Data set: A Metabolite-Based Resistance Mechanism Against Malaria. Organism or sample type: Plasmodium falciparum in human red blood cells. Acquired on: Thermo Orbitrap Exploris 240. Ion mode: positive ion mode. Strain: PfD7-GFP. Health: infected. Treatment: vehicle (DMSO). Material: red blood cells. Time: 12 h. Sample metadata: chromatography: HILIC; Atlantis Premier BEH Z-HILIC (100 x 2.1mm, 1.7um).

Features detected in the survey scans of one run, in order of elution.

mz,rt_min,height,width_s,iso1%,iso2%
326.377,1.47,8.3e4,5,-,-
133.086,1.47,8.0e4,5,-,-
194.117,1.47,6.9e4,5,-,-
223.943,1.47,5.6e4,4,-,-
661.234,1.48,2.9e5,6,-,-
686.169,1.48,1.7e5,4,-,-
526.431,1.48,1.3e5,18,-,-
614.482,1.48,7.1e4,9,-,-
316.211,1.48,5.8e4,3,-,-
186.221,1.50,3.4e5,9,-,-
90.055,1.50,2.2e5,13,-,-
438.378,1.50,1.7e5,52,-,-
380.336,1.50,1.2e5,42,-,-
391.150,1.50,1.2e5,9,-,-
452.394,1.51,1.1e5,23,-,-
76.039,1.53,4.3e5,22,-,-
123.055,1.53,4.1e5,18,-,-
228.195,1.53,2.8e5,142,-,-
341.243,1.53,1.5e5,10,-,-
244.190,1.53,8.5e4,7,-,-
655.207,1.54,5.5e5,5,27,-
675.212,1.54,4.6e5,9,37,-
803.296,1.54,3.2e5,7,43,-
674.217,1.54,2.5e5,7,-,-
154.296,1.54,2.3e5,6,-,-
154.043,1.54,2.2e5,6,-,-
660.166,1.54,2.2e5,5,-,-
450.321,1.54,2.1e5,4,-,-
73.023,1.54,2.1e5,6,-,-
394.352,1.54,1.4e5,35,-,-
151.096,1.56,3.6e5,5,-,-
710.184,1.56,3.1e5,5,-,-
631.162,1.56,2.6e5,14,-,-
77.356,1.56,2.3e5,4,-,-
173.549,1.56,2.2e5,5,-,-
815.260,1.56,2.1e5,4,-,-
468.389,1.56,1.4e5,25,-,-
77.355,1.56,1.3e5,6,-,-
173.546,1.56,1.3e5,3,-,-
336.310,1.56,1.2e5,40,-,-
154.294,1.56,1.1e5,7,-,-
661.217,1.56,1.0e5,10,-,-
298.273,1.56,8.2e4,14,-,-
280.263,1.56,7.5e4,6,-,-
77.132,1.57,4.5e5,6,-,-
120.048,1.57,3.8e5,5,-,-
202.180,1.57,3.4e5,3,-,-
62.018,1.57,2.1e5,4,-,-
720.234,1.57,1.9e5,19,-,-
384.295,1.57,1.0e5,23,-,-
114.066,1.59,2.6e5,81,-,-
170.081,1.60,6.7e4,6,-,-
184.985,1.62,2.5e5,93,-,-
853.275,1.62,1.2e5,8,-,-
146.154,1.63,1.5e5,5,-,-
232.154,1.63,1.2e5,10,-,-
446.259,1.63,6.4e4,6,-,-
615.168,1.65,9.0e4,14,-,-
660.166,1.65,8.5e4,28,-,-
144.065,1.65,6.2e4,59,-,-
139.050,1.67,4.7e5,4,-,-
617.152,1.67,2.6e5,11,-,-
686.169,1.67,1.9e5,53,-,-
217.154,1.67,1.8e5,5,-,-
302.207,1.67,1.1e5,5,-,-
334.222,1.67,8.7e4,7,-,-
661.197,1.67,6.4e4,28,-,-
223.107,1.68,2.2e5,4,-,-
188.164,1.68,7.2e4,5,-,-
145.032,1.70,7.2e4,4,-,-
244.190,1.70,5.9e4,24,-,-
163.042,1.71,5.7e5,5,-,-
616.114,1.71,1.2e5,24,-,-
807.237,1.71,1.1e5,5,-,-
476.306,1.71,6.0e4,22,-,-
132.102,1.73,3.0e5,82,-,-
616.246,1.73,1.0e5,29,-,-
402.233,1.73,6.7e4,13,-,-
114.091,1.73,6.1e4,7,-,-
288.253,1.73,5.9e4,28,-,-
835.286,1.74,3.9e5,8,50,18
102.127,1.74,2.9e5,11,-,-
111.091,1.74,2.3e5,37,-,-
287.154,1.74,6.7e4,56,-,-
350.326,1.77,8.3e4,64,-,-
466.316,1.79,9.7e4,10,-,-
240.180,1.79,6.1e4,58,-,-
68.243,1.80,2.4e5,5,-,-
287.080,1.80,1.4e5,119,-,-
203.139,1.80,1.2e5,6,-,-
805.276,1.80,1.0e5,11,-,-
88.112,1.80,6.2e4,9,-,-
781.239,1.82,1.5e5,14,52,-
168.060,1.82,1.0e5,11,-,-
169.062,1.82,8.3e4,3,-,-
556.442,1.82,6.8e4,55,-,-
200.091,1.82,6.3e4,9,-,-
212.072,1.84,1.6e5,12,-,-
358.206,1.84,1.1e5,14,-,-
664.197,1.84,8.6e4,33,-,-
